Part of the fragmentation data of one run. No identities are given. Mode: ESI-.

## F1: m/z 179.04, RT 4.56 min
-----
179.03 = 91%
120.02 = 100%
-----

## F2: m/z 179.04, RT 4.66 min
-----
179.04 = 75%
178.84 = 32%
136.01 = 27%
121.03 = 36%
120.02 = 100%
-----

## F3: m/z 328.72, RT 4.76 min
-----
160.84 = 100%
-----

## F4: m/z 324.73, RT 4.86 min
-----
158.85 = 100%
-----

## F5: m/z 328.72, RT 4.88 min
-----
160.84 = 100%
-----

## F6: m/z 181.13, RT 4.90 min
-----
100.93 = 100%
-----

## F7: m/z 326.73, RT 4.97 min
-----
160.84 = 100%
158.84 = 50%
-----

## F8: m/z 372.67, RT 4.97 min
-----
160.84 = 100%
-----

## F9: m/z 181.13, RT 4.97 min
-----
180.84 = 100%
-----

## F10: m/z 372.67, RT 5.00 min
-----
160.84 = 100%
-----

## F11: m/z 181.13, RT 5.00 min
-----
180.84 = 100%
-----

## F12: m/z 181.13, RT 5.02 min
-----
180.84 = 100%
-----

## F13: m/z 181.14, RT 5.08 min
-----
180.84 = 100%
-----

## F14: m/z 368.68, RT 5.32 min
-----
238.75 = 21%
160.84 = 21%
158.85 = 100%
126.90 = 31%
-----

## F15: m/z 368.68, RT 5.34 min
-----
160.84 = 72%
158.85 = 100%
126.90 = 25%
-----

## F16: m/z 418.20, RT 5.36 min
-----
418.20 = 53%
126.91 = 100%
-----

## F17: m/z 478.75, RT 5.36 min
-----
478.75 = 7%
419.20 = 25%
418.20 = 41%
358.83 = 13%
356.83 = 18%
310.13 = 9%
271.91 = 8%
257.90 = 7%
163.09 = 16%
126.91 = 100%
-----

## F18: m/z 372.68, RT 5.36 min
-----
238.75 = 7%
182.83 = 8%
162.84 = 42%
160.84 = 100%
158.84 = 30%
-----

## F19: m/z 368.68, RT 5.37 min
-----
160.84 = 63%
158.84 = 100%
126.91 = 19%
-----

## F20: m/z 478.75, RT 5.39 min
-----
478.74 = 10%
419.21 = 9%
418.20 = 78%
358.82 = 16%
356.83 = 21%
294.90 = 10%
257.90 = 10%
190.10 = 14%
163.09 = 12%
126.90 = 100%
-----

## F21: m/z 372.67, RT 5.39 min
-----
204.91 = 6%
162.84 = 34%
160.84 = 100%
158.85 = 30%
-----

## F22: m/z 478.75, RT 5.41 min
-----
421.20 = 12%
419.20 = 34%
418.20 = 81%
271.92 = 13%
255.90 = 9%
126.90 = 100%
-----

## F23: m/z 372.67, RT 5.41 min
-----
262.83 = 4%
162.84 = 17%
160.84 = 100%
158.84 = 11%
126.91 = 7%
-----

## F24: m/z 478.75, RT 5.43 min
-----
419.20 = 22%
418.20 = 100%
358.82 = 17%
211.92 = 7%
190.10 = 21%
163.09 = 17%
126.91 = 82%
-----

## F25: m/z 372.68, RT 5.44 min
-----
162.84 = 37%
160.84 = 100%
158.85 = 22%
-----

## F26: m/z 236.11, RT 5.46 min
-----
177.09 = 100%
-----

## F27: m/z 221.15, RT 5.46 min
-----
206.13 = 100%
-----

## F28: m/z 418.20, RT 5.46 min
-----
418.20 = 72%
190.10 = 100%
163.09 = 77%
160.84 = 54%
126.91 = 75%
-----

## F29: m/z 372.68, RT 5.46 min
-----
240.75 = 6%
162.84 = 40%
160.84 = 100%
158.85 = 19%
-----

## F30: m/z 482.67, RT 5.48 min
-----
126.91 = 100%
-----

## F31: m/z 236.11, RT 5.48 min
-----
177.09 = 100%
158.02 = 57%
-----

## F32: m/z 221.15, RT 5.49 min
-----
221.16 = 75%
220.15 = 100%
220.15 = 100%
-----

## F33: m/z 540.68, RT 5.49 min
-----
126.91 = 100%
-----

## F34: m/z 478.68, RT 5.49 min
-----
419.20 = 19%
418.20 = 31%
199.91 = 32%
126.91 = 100%
-----

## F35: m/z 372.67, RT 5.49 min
-----
162.84 = 54%
160.84 = 100%
158.85 = 22%
126.90 = 17%
-----

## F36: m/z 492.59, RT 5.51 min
-----
274.75 = 88%
126.91 = 100%
126.90 = 100%
-----

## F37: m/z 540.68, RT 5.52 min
-----
377.83 = 30%
126.91 = 100%
-----

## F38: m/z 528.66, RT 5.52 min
-----
441.58 = 8%
250.75 = 12%
248.76 = 15%
196.89 = 9%
182.82 = 8%
126.90 = 100%
-----

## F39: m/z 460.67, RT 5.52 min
-----
260.89 = 62%
139.07 = 68%
126.90 = 100%
-----

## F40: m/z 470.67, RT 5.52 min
-----
126.90 = 100%
-----

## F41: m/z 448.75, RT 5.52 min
-----
162.84 = 14%
160.84 = 100%
158.84 = 45%
126.90 = 46%
-----

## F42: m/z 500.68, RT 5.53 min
-----
400.87 = 67%
160.84 = 43%
136.12 = 46%
126.90 = 100%
112.99 = 60%
-----

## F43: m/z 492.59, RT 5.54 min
-----
158.85 = 33%
126.91 = 100%
-----

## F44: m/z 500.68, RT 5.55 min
-----
500.68 = 37%
420.72 = 25%
126.90 = 100%
-----

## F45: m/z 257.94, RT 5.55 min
-----
257.94 = 100%
-----

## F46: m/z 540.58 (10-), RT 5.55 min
-----
542.58 = 31%
540.58 = 38%
538.59 = 25%
378.83 = 16%
338.85 = 16%
337.85 = 13%
334.85 = 12%
126.91 = 100%
-----

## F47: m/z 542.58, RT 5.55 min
-----
126.90 = 100%
-----

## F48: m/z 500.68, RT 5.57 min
-----
418.76 = 16%
252.75 = 18%
126.90 = 100%
-----

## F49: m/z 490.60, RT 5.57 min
-----
119.67 = 100%
-----

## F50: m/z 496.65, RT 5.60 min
-----
496.69 = 43%
496.65 = 48%
496.59 = 14%
494.59 = 20%
418.76 = 15%
418.72 = 14%
236.76 = 15%
223.49 = 14%
149.02 = 14%
126.90 = 100%
-----

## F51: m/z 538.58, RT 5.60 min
-----
399.73 = 100%
305.83 = 75%
-----

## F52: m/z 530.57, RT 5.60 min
-----
434.83 = 13%
370.74 = 13%
252.75 = 61%
250.75 = 77%
248.75 = 17%
238.89 = 13%
148.99 = 12%
126.90 = 100%
-----

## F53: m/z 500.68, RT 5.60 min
-----
500.69 = 25%
500.65 = 30%
418.73 = 23%
126.90 = 100%
-----

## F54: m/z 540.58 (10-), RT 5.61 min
-----
1327.89 = 15%
789.19 = 15%
579.33 = 18%
542.58 = 35%
460.66 = 25%
434.76 = 15%
382.74 = 20%
336.86 = 26%
228.83 = 17%
126.91 = 100%
-----

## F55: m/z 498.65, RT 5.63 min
-----
294.90 = 24%
252.75 = 27%
126.91 = 100%
-----

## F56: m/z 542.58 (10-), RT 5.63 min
-----
544.64 = 6%
544.57 = 7%
542.58 = 8%
540.58 = 9%
458.66 = 10%
414.74 = 8%
338.85 = 13%
336.85 = 7%
336.84 = 7%
126.91 = 100%
-----

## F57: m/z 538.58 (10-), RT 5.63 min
-----
1425.32 = 22%
1395.79 = 20%
540.58 = 80%
538.58 = 29%
536.58 = 23%
338.85 = 28%
336.85 = 77%
334.85 = 32%
254.75 = 30%
126.91 = 100%
-----

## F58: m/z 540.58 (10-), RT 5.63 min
-----
1398.16 = 24%
1232.74 = 16%
542.67 = 14%
542.58 = 27%
540.58 = 35%
538.58 = 22%
458.65 = 15%
338.85 = 16%
336.85 = 21%
126.91 = 100%
-----

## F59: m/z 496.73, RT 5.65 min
-----
252.75 = 22%
126.90 = 100%
-----

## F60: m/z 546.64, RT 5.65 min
-----
286.74 = 3%
126.90 = 100%
-----

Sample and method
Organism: Asparagopsis taxiformis
MS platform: Bruker timsTOF
Sample: sampling year: 2023; material: gametophyte thalli; time: Winter; temp: 17; fractiontype: D'; month: 2
Title: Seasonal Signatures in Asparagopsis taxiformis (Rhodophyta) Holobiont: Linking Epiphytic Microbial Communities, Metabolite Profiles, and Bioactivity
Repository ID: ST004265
